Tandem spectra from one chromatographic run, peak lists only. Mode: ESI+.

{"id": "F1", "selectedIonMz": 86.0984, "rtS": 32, "mz_array": [86.0611, 86.0980], "intensity_array": [160, 999]}

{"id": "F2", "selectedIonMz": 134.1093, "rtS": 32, "mz_array": [86.0985, 87.1017, 132.1023, 134.1098], "intensity_array": [265, 999, 45, 87]}

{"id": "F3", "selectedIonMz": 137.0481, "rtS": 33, "mz_array": [93.0707, 121.0670, 137.0458], "intensity_array": [69, 999, 502]}

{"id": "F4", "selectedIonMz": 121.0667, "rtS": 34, "mz_array": [79.9796, 91.0564, 93.0711, 96.1251, 103.0546, 121.0676], "intensity_array": [49, 47, 123, 64, 42, 999]}

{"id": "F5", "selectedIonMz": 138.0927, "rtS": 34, "mz_array": [121.0662, 138.0907], "intensity_array": [999, 103]}

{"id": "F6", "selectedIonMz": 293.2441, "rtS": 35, "mz_array": [86.0976, 132.1029, 160.1344, 212.1286, 220.0805, 230.1403, 231.1407, 248.1472, 258.1354, 276.1129, 276.1447, 277.1500, 293.2434], "intensity_array": [41, 122, 351, 43, 41, 307, 53, 112, 273, 53, 999, 96, 228]}

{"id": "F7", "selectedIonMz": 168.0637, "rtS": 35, "mz_array": [79.0560, 84.9638, 89.0624, 96.0521, 107.0520, 123.0562, 125.9865, 126.9505, 133.0794, 136.9595, 141.0731, 148.0432, 151.0981, 152.0743, 168.0629], "intensity_array": [84, 417, 239, 84, 186, 105, 181, 58, 61, 61, 84, 76, 999, 73, 480]}

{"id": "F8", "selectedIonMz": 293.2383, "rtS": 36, "mz_array": [132.1052, 144.1042, 160.1343, 212.1268, 230.1401, 231.1400, 248.1494, 258.1356, 276.1447, 277.1443], "intensity_array": [72, 46, 359, 69, 229, 41, 89, 193, 999, 70]}

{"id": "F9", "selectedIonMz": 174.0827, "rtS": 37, "mz_array": [114.0639, 116.9643, 130.1254, 139.0523, 143.0759, 168.8530, 174.0813], "intensity_array": [86, 90, 121, 131, 140, 104, 999]}

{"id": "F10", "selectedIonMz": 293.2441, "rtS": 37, "mz_array": [132.1040, 160.1359, 212.1309, 230.1387, 248.1494, 258.1326, 276.1458, 277.1476, 293.2425], "intensity_array": [127, 389, 109, 298, 74, 177, 999, 60, 291]}

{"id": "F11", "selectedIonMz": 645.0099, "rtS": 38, "mz_array": [160.9500, 191.0660, 216.0503, 224.1106, 258.1093, 318.8100, 423.0172, 486.3122, 491.9480, 494.7620, 495.9214, 501.5667, 514.0440, 514.1309, 521.8889, 640.1717, 642.0840, 645.0076], "intensity_array": [181, 244, 323, 173, 307, 189, 181, 252, 244, 275, 220, 197, 157, 197, 165, 173, 236, 999]}

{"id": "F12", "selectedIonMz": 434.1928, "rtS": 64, "mz_array": [76.0227, 127.0856, 169.0989, 173.0401, 176.0301, 196.9749, 215.1826, 217.1014, 219.0949, 247.0379, 278.9484, 301.0395, 323.1573, 346.0534, 384.8854, 413.1040, 419.1568, 434.1875], "intensity_array": [69, 157, 198, 74, 112, 77, 69, 80, 80, 83, 92, 115, 126, 69, 126, 69, 112, 999]}

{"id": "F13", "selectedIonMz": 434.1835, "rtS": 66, "mz_array": [127.0917, 164.9224, 169.0957, 191.9555, 225.0431, 236.0693, 239.9664, 252.0137, 257.1330, 284.2086, 293.9107, 323.1491, 338.0596, 350.9996, 381.6789, 383.0392, 409.9513, 432.6542], "intensity_array": [552, 657, 841, 789, 763, 657, 631, 657, 999, 657, 657, 815, 999, 631, 579, 947, 657, 710]}

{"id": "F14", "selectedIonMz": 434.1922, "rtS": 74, "mz_array": [127.0878, 159.0623, 176.0904, 186.1234, 201.0688, 218.0941, 240.1640, 243.0020, 272.1517, 289.1671, 299.9926, 323.1423, 326.2196, 346.0977, 393.1797, 410.9644, 419.1819, 434.1944], "intensity_array": [151, 61, 93, 90, 116, 87, 61, 61, 93, 84, 67, 61, 122, 84, 64, 81, 81, 999]}

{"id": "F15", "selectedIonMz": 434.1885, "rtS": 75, "mz_array": [86.0992, 145.0445, 169.0965, 173.0733, 181.0705, 201.0666, 288.9218, 291.1736, 314.1209, 318.8934, 323.1496, 343.8792, 350.1562, 390.1340, 391.9301, 392.1722, 394.1106, 434.1882], "intensity_array": [63, 65, 84, 44, 71, 54, 50, 69, 52, 59, 50, 46, 65, 50, 63, 107, 52, 999]}

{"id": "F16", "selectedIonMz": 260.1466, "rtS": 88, "mz_array": [86.0981, 110.0671, 128.0707, 129.0594, 132.0800, 139.0804, 140.0716, 141.0759, 196.1355, 197.1287, 213.2545, 213.8224, 214.1448, 215.1487, 219.0583, 220.1207, 229.0309, 260.1496], "intensity_array": [250, 109, 318, 192, 82, 77, 150, 77, 245, 124, 77, 94, 586, 248, 124, 94, 82, 999]}

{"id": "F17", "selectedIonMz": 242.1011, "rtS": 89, "mz_array": [139.1124, 141.0555, 153.0542, 173.0213, 185.1388, 196.0997, 201.1170, 207.0053, 223.1006, 225.1023, 242.0998], "intensity_array": [59, 35, 79, 35, 59, 65, 45, 41, 49, 37, 999]}

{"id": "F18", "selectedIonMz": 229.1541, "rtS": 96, "mz_array": [123.9463, 131.9725, 147.0429, 151.0797, 163.9383, 183.9749, 204.9658, 211.1272], "intensity_array": [311, 344, 409, 295, 262, 524, 999, 311]}

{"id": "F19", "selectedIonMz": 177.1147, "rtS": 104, "mz_array": [95.0913, 102.0587, 119.0523, 130.0405, 143.0183, 154.0283, 158.0372, 162.0420, 166.9858, 167.0283, 171.9671, 177.1108], "intensity_array": [740, 276, 723, 293, 293, 500, 637, 517, 293, 999, 396, 396]}

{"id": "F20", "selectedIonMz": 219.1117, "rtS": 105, "mz_array": [90.0582, 98.0280, 100.0260, 100.0795, 103.0792, 124.0766, 136.9341, 148.0331, 148.0661, 153.0250, 154.0271, 159.0138, 160.0974, 179.9365, 194.9436, 207.0521, 217.1053, 219.1120], "intensity_array": [675, 146, 212, 172, 225, 179, 192, 311, 245, 172, 199, 258, 152, 179, 165, 165, 999, 801]}

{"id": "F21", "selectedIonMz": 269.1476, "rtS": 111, "mz_array": [82.0778, 86.0649, 101.0658, 120.0830, 140.0526, 164.1102, 169.0974, 177.0541, 193.0023, 207.0352, 208.0588, 226.8827, 238.1035, 250.1500, 252.1190, 260.8391, 269.1500], "intensity_array": [57, 79, 111, 60, 126, 73, 73, 114, 92, 63, 101, 63, 73, 89, 79, 76, 999]}

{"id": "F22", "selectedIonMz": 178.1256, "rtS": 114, "mz_array": [103.0366, 119.0507, 123.0826, 132.0827, 137.9356, 155.9856, 178.1232], "intensity_array": [34, 304, 42, 47, 25, 37, 999]}

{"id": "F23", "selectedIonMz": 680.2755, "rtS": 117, "mz_array": [147.0460, 171.1538, 176.1062, 204.1018, 292.2033, 293.2049, 368.0650, 421.2404, 437.7627, 438.1634, 438.2647, 439.2695, 440.2715, 544.0076, 600.3091, 601.3246, 602.3152, 638.2329], "intensity_array": [106, 106, 146, 255, 641, 152, 109, 106, 121, 131, 999, 554, 149, 103, 635, 501, 103, 121]}

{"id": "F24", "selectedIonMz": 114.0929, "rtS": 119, "mz_array": [79.0575, 90.9491, 95.0531, 96.0784, 100.9454, 114.0920], "intensity_array": [51, 47, 82, 77, 44, 999]}

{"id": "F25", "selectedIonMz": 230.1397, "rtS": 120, "mz_array": [86.0142, 86.0982, 113.9732, 116.0738, 119.0755, 132.1048, 166.1259, 171.0817, 177.9569, 182.9879, 184.0950, 184.1340, 185.1637, 194.1218, 200.0910, 211.0190, 211.1083, 230.1380], "intensity_array": [72, 366, 82, 139, 79, 153, 262, 74, 84, 74, 94, 420, 195, 77, 72, 79, 124, 999]}

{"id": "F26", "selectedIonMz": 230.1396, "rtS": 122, "mz_array": [86.1009, 114.0916, 116.0707, 117.0750, 125.9652, 130.0871, 148.1167, 166.1232, 183.1167, 184.1328, 185.1571, 194.1158, 199.0316, 203.0621, 211.1050, 212.1114, 212.1398, 230.1387], "intensity_array": [176, 22, 197, 25, 31, 26, 42, 232, 43, 487, 29, 54, 23, 43, 77, 29, 29, 999]}

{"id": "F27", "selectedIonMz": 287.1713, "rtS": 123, "mz_array": [87.0468, 101.0664, 129.1057, 158.0700, 158.0923, 170.0798, 172.0519, 185.0729, 199.0283, 224.0688, 227.1396, 239.1048, 239.8782, 240.0846, 250.9360, 258.8918, 261.0508, 270.1838], "intensity_array": [99, 112, 78, 95, 999, 119, 78, 88, 92, 102, 75, 78, 105, 102, 122, 112, 85, 88]}

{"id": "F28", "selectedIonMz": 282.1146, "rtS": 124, "mz_array": [77.0413, 80.0516, 110.0739, 123.0794, 124.0891, 131.0662, 132.0839, 137.0581, 142.9796, 158.1209, 181.0862, 204.1117, 221.1385, 237.1574, 249.1342, 253.1160, 254.0747, 254.1174], "intensity_array": [63, 68, 611, 781, 999, 99, 65, 68, 82, 63, 63, 65, 225, 73, 138, 90, 102, 70]}

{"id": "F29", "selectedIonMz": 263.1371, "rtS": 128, "mz_array": [218.1341, 261.1308, 263.1394], "intensity_array": [43, 999, 296]}

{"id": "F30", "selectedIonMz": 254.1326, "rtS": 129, "mz_array": [89.0620, 103.0428, 121.0886, 131.0724, 133.0876, 177.1148, 207.1225, 235.1133, 239.1500, 254.1348], "intensity_array": [480, 231, 89, 70, 335, 112, 217, 55, 999, 40]}

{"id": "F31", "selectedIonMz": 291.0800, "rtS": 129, "mz_array": [102.0565, 105.0126, 145.0709, 150.9787, 157.0357, 176.9923, 177.0435, 180.0739, 222.0203, 230.0560, 248.1293, 249.0451, 250.1342, 264.9642, 274.1416, 289.0884, 289.1779, 291.0819], "intensity_array": [88, 98, 79, 79, 82, 88, 139, 85, 91, 91, 95, 88, 180, 101, 82, 999, 794, 734]}

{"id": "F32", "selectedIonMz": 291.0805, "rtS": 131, "mz_array": [86.0995, 127.0103, 129.1133, 141.1055, 177.0360, 179.0067, 181.0254, 201.1573, 207.0582, 214.0829, 217.0377, 231.0461, 231.0848, 244.0353, 247.0868, 249.0505, 283.1011, 289.0904], "intensity_array": [144, 77, 102, 72, 77, 102, 69, 75, 91, 88, 85, 88, 174, 77, 72, 91, 85, 999]}

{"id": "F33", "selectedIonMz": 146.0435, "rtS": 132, "mz_array": [86.0224, 97.0329, 113.0374, 115.0091, 116.9642, 126.0503, 133.0150, 133.0366, 135.0484, 146.0441], "intensity_array": [87, 113, 207, 168, 71, 52, 52, 91, 94, 999]}

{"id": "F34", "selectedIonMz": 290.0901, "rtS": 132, "mz_array": [112.0885, 118.0861, 123.0184, 130.0510, 140.0360, 149.0625, 151.0949, 177.0480, 219.0266, 219.8665, 231.0823, 247.0905, 249.1360, 253.2142, 271.0369, 273.0855, 288.1377, 290.0933], "intensity_array": [299, 262, 271, 570, 308, 271, 289, 289, 262, 336, 299, 280, 355, 318, 299, 289, 486, 999]}

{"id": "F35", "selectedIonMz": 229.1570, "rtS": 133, "mz_array": [86.0989, 116.0722, 117.0767, 120.0806, 136.0401, 141.1045, 141.9556, 142.1081, 149.0644, 153.8801, 163.9445, 175.0028, 181.9558, 186.1216, 186.9604, 204.9632, 224.8824, 229.1541], "intensity_array": [449, 999, 135, 83, 67, 125, 65, 91, 60, 91, 78, 80, 83, 93, 93, 67, 75, 981]}

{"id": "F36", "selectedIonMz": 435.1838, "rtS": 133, "mz_array": [110.0786, 123.0850, 130.0671, 148.0638, 159.1212, 168.9697, 185.0574, 213.1605, 215.0395, 233.1568, 241.9510, 248.0908, 317.0762, 330.0786, 338.1824, 355.0599, 433.1540, 435.1827], "intensity_array": [80, 163, 83, 80, 88, 80, 108, 80, 83, 91, 86, 86, 83, 86, 134, 126, 194, 999]}

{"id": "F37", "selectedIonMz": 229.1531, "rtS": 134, "mz_array": [86.1023, 112.1124, 116.0729, 117.0770, 128.0760, 149.0731, 163.9460, 164.1063, 166.1211, 181.9489, 182.1529, 184.0928, 189.9640, 196.1083, 208.0419, 211.1020, 229.1555], "intensity_array": [230, 100, 549, 165, 240, 79, 192, 65, 120, 110, 79, 117, 72, 93, 69, 103, 999]}

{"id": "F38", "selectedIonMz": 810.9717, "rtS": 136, "mz_array": [126.0578, 128.0741, 135.9286, 138.0549, 139.0588, 170.0818, 171.0870, 188.0928, 189.0977, 199.9845, 204.0816, 218.0659, 421.1398, 423.1573, 608.2335, 608.7493, 609.2358, 638.2623], "intensity_array": [140, 235, 84, 294, 79, 442, 92, 999, 156, 92, 153, 263, 169, 146, 478, 107, 128, 79]}

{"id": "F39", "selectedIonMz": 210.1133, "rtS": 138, "mz_array": [84.0455, 96.0444, 103.0762, 118.0505, 124.0928, 129.1051, 149.0242, 150.0669, 151.0655, 165.0231, 165.9631, 173.0997, 210.1125], "intensity_array": [62, 194, 91, 72, 62, 66, 91, 66, 66, 75, 53, 59, 999]}

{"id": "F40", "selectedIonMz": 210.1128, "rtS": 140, "mz_array": [87.0480, 96.0458, 97.0417, 107.0693, 118.0520, 125.9822, 133.0864, 133.1032, 138.0379, 147.1095, 148.0746, 165.1045, 180.9696, 184.1251, 192.8971, 193.0990, 193.2408, 210.1123], "intensity_array": [43, 72, 43, 61, 59, 56, 146, 85, 75, 120, 45, 91, 43, 91, 112, 64, 67, 999]}

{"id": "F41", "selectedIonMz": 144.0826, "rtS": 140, "mz_array": [84.9608, 97.0661, 97.9691, 113.9658, 126.0508, 127.0608, 128.0514, 144.0826], "intensity_array": [148, 63, 84, 55, 42, 69, 47, 999]}

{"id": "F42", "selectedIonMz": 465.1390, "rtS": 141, "mz_array": [116.0721, 133.0642, 172.0916, 175.0854, 182.0026, 207.0805, 235.0791, 241.1126, 262.0262, 305.1657, 322.0968, 345.1045, 359.1069, 426.2014, 436.1378, 446.1212, 457.1627, 465.1387], "intensity_array": [72, 67, 80, 72, 72, 82, 75, 77, 70, 102, 72, 67, 67, 77, 87, 75, 85, 999]}

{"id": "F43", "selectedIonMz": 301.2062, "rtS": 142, "mz_array": [89.0618, 133.0878, 177.1131, 283.1761, 284.1795], "intensity_array": [298, 278, 144, 999, 130]}

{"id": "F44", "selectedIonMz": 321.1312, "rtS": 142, "mz_array": [261.1339, 319.1365, 321.1328], "intensity_array": [71, 999, 435]}

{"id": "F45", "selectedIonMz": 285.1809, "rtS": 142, "mz_array": [89.0619, 90.0649, 133.0879, 134.0896, 177.1133, 178.1174, 195.1222, 239.1497, 240.1545, 283.1757], "intensity_array": [999, 145, 757, 133, 151, 110, 52, 56, 49, 322]}

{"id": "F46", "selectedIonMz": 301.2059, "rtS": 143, "mz_array": [89.0615, 133.0875, 177.1138, 283.1758, 284.1790], "intensity_array": [227, 242, 127, 999, 148]}

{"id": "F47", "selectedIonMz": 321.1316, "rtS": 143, "mz_array": [261.1319, 319.1370, 321.1350], "intensity_array": [66, 999, 174]}

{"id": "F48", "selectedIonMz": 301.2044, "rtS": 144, "mz_array": [89.0620, 133.0874, 177.1134, 283.1758, 284.1785], "intensity_array": [277, 259, 106, 999, 139]}

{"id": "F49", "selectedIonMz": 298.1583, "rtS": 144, "mz_array": [87.0461, 89.0616, 103.0407, 131.0711, 133.0876, 147.0665, 163.0992, 175.0967, 177.1137, 195.1245, 239.1504, 251.1484, 283.1761], "intensity_array": [72, 434, 272, 95, 360, 52, 41, 41, 205, 68, 60, 60, 999]}

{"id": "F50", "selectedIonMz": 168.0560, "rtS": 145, "mz_array": [84.9615, 95.0271, 113.0366, 119.0361, 121.0783, 124.9860, 126.0448, 130.0481, 133.0217, 139.0503, 145.0210, 145.0561, 146.0415, 148.0586, 150.0562, 150.0945, 152.0270, 168.0559], "intensity_array": [22, 32, 79, 27, 26, 23, 116, 37, 26, 207, 45, 29, 25, 131, 29, 30, 25, 999]}

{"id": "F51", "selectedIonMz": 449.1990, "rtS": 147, "mz_array": [123.0840, 135.0720, 148.9924, 189.0463, 203.0942, 213.0721, 228.1035, 242.0397, 248.1471, 281.1469, 301.0481, 315.0602, 356.9833, 381.1071, 383.1663, 431.1565, 447.2034, 449.2042], "intensity_array": [87, 79, 82, 82, 95, 117, 109, 82, 93, 120, 82, 93, 84, 93, 82, 84, 90, 999]}

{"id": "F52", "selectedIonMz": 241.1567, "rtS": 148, "mz_array": [109.0769, 125.9857, 134.9589, 151.0513, 178.0547, 179.0713, 184.0868, 194.0837, 207.0998, 214.8779, 225.0567, 233.0949, 241.1585], "intensity_array": [92, 65, 68, 65, 96, 111, 80, 200, 62, 74, 49, 83, 999]}

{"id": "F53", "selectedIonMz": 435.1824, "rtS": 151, "mz_array": [84.0765, 110.0770, 116.0777, 125.0013, 156.1045, 195.0801, 223.0729, 225.8954, 230.2062, 287.1340, 289.0771, 294.0997, 322.1368, 333.1648, 380.7441, 408.2268, 433.1680, 435.1882], "intensity_array": [79, 77, 105, 79, 67, 292, 97, 92, 100, 69, 67, 125, 195, 74, 74, 95, 113, 999]}

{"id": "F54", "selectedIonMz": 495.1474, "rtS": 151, "mz_array": [161.0674, 179.0127, 183.0804, 197.0583, 233.0670, 233.1086, 269.1156, 289.1069, 290.1623, 331.1649, 336.1262, 352.1382, 392.3058, 394.1087, 447.6614, 493.1829, 493.2251, 495.1464], "intensity_array": [117, 69, 206, 71, 150, 86, 79, 86, 86, 89, 94, 94, 92, 71, 150, 145, 402, 999]}

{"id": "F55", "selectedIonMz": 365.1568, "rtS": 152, "mz_array": [111.0520, 141.0544, 143.0826, 145.0240, 150.0911, 159.0657, 182.0802, 231.0842, 261.1386, 305.1589, 340.2023, 363.0872, 363.1623, 363.2208, 365.1566], "intensity_array": [11, 10, 11, 11, 12, 17, 20, 13, 10, 10, 13, 10, 239, 14, 999]}

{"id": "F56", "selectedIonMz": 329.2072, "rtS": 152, "mz_array": [89.0619, 90.0658, 133.0875, 134.0904, 177.1130, 178.1174, 221.1394, 239.1501, 283.1755, 327.2022], "intensity_array": [999, 52, 952, 94, 368, 55, 72, 53, 82, 866]}

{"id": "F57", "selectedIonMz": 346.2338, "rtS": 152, "mz_array": [89.0620, 133.0874, 177.1132, 221.1392, 239.1498, 327.2023, 328.2057, 329.2081, 344.2298], "intensity_array": [456, 454, 177, 45, 43, 999, 307, 44, 60]}

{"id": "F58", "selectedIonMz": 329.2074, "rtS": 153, "mz_array": [89.0619, 90.0653, 133.0874, 134.0907, 177.1135, 178.1165, 221.1399, 239.1495, 283.1766, 327.2024, 329.2070], "intensity_array": [824, 52, 963, 81, 382, 57, 78, 73, 74, 999, 44]}

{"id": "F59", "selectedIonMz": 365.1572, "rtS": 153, "mz_array": [305.1576, 363.1635, 365.1604], "intensity_array": [150, 999, 224]}

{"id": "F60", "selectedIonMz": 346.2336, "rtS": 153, "mz_array": [89.0620, 133.0874, 177.1139, 327.2020, 328.2054, 344.2278], "intensity_array": [433, 388, 188, 999, 276, 59]}

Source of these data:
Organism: Homo sapiens
Acquired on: maXis impact HD
Study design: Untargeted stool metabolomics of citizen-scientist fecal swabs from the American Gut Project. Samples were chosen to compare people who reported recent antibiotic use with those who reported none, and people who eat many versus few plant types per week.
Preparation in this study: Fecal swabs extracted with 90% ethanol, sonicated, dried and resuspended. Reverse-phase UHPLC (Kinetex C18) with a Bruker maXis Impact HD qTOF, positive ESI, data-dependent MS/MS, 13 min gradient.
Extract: 90% ethanol-water
Material: stool (fecal swab)
Method: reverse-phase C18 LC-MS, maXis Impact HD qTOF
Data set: American Gut Phase 1 - Metabolomics
MassIVE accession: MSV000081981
